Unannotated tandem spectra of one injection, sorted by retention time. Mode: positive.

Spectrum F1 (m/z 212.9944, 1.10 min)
137.002 100
146.007 90
176.009 46
116.005 37
97.994 32
106.998 30
98.989 10
90.986 9
147.004 9
157.101 8

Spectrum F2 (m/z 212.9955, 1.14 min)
137.002 100
146.007 78
107.000 52
97.996 25
116.007 23
134.980 17
176.011 15
147.003 8
98.989 8
126.002 7

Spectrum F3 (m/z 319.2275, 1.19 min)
162.974 100
240.987 59
180.983 20
242.986 11
170.969 6
123.013 6
55.971 5
101.000 4
238.972 4
316.285 4

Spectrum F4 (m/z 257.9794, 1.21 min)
178.947 100
134.955 67
196.957 24
162.973 12
136.952 10
175.021 9
179.950 9
180.942 8
192.058 8
110.026 8

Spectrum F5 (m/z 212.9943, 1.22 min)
137.001 100
146.007 84
176.006 42
106.999 36
116.006 34
97.994 32
138.000 24
147.003 16
93.063 11
134.987 9

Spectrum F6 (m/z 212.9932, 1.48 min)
137.002 100
146.006 89
176.008 27
116.006 18
106.999 13
135.055 11
138.000 11
134.977 9
147.005 8
98.992 8

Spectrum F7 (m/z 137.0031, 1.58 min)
107.000 100
97.995 68
116.005 62
125.012 17
107.987 9
90.984 9
108.997 9
72.901 9
118.001 8
135.121 8

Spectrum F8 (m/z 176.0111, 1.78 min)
137.001 100
107.000 69
116.005 69
146.006 65
97.994 46
101.002 29
147.003 29
137.999 12
117.008 9
99.969 8

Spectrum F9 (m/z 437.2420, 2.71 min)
437.237 100
277.026 9
294.900 7
417.161 7
381.269 7
296.906 7
337.007 7
340.163 7
360.208 7
403.192 7

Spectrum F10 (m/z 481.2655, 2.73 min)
481.262 100
212.173 10
326.935 7
465.279 6
222.120 6
281.302 6
364.804 6
303.672 6
377.858 6
320.061 6

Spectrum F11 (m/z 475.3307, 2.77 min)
475.324 100
226.202 12
161.032 8
182.046 8
174.148 7
260.099 7
133.104 7
344.209 7
163.114 7
294.750 7

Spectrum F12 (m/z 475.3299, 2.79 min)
475.324 100
183.059 10
213.175 9
466.177 9
183.027 9
377.668 9
331.140 8
441.179 8
200.096 8
165.047 8

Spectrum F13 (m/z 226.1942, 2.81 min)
226.192 100
134.975 7
141.957 6
163.150 6
123.130 6
193.044 5
197.097 5
160.948 5
196.030 5
137.967 5

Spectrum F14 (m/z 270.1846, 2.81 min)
270.181 100
212.175 13
268.167 12
224.175 11
252.170 11
194.167 9
152.142 8
234.159 7
153.163 7
232.907 6

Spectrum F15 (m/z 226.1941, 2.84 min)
226.191 100
166.160 7
214.047 5
124.127 5
149.116 4
123.006 4
121.065 4
184.173 4
185.122 4
214.221 4

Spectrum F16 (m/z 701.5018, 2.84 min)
701.492 100
311.159 5
692.417 5
599.293 5
234.108 5
190.125 4
317.049 4
447.124 4
655.231 4
699.374 4

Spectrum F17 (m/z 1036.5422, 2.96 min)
1036.527 100
958.415 19
526.747 16
400.215 15
940.416 12
953.431 10
627.619 10
470.111 10
531.739 10
379.158 10

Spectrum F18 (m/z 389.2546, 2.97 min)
389.251 100
205.129 18
387.227 17
314.126 15
308.972 12
190.127 11
137.073 11
155.043 11
136.976 10
300.269 10

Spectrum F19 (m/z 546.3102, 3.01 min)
546.303 100
314.182 19
340.162 19
228.002 11
226.158 10
174.112 9
498.718 9
242.017 8
498.224 8
181.134 7

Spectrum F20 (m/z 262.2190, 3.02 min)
183.134 100
185.114 30
262.218 27
129.089 12
218.189 11
233.123 10
184.140 10
197.083 8
146.096 7
149.097 7

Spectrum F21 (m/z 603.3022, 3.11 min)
593.308 100
593.814 56
510.738 56
150.091 21
511.239 20
140.106 19
594.306 16
355.149 16
501.737 16
363.661 14

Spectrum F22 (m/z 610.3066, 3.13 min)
610.298 100
517.751 70
518.249 53
606.796 31
349.664 31
608.322 29
607.296 24
606.290 22
607.806 22
607.260 20

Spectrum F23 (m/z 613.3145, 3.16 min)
613.308 100
610.803 67
610.300 66
517.747 42
611.300 32
518.251 30
518.748 18
224.099 10
363.661 10
351.167 10

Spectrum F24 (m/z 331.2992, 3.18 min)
270.243 100
331.295 32
271.246 19
226.219 7
272.250 5
227.216 5

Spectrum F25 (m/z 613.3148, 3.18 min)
610.300 100
613.307 81
610.801 72
611.302 39
517.749 38
518.249 28
518.744 23
150.092 20
372.664 13
521.257 13

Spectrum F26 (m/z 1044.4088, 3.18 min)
964.435 100
965.439 47
1041.382 39
1039.391 25
1040.382 23
209.126 23
480.131 20
946.440 20
1023.482 20
944.446 19

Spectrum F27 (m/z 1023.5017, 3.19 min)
942.456 100
943.464 56
244.015 24
1023.498 22
1021.495 20
924.439 20
181.132 18
209.128 18
478.137 16
480.129 14

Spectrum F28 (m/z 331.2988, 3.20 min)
270.242 100
331.295 36
271.243 18
271.214 8
226.216 7
268.125 7
254.093 6
329.227 6
311.234 6
180.107 5

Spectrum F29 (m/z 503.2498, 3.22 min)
242.016 100
156.139 64
184.133 54
488.253 51
503.242 46
244.018 45
181.137 37
495.235 35
209.127 32
404.673 28

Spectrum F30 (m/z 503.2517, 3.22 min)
184.133 100
489.250 53
503.246 52
488.251 44
242.017 39
488.751 38
156.138 34
244.015 33
489.748 32
496.236 25

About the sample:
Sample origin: Cyanobacteria
Mass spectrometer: maXis
Preparation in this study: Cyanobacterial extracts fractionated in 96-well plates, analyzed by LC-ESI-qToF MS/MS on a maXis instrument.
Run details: method: LC-ESI-qToF MS/MS, maXis
Data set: Cyanobacteria
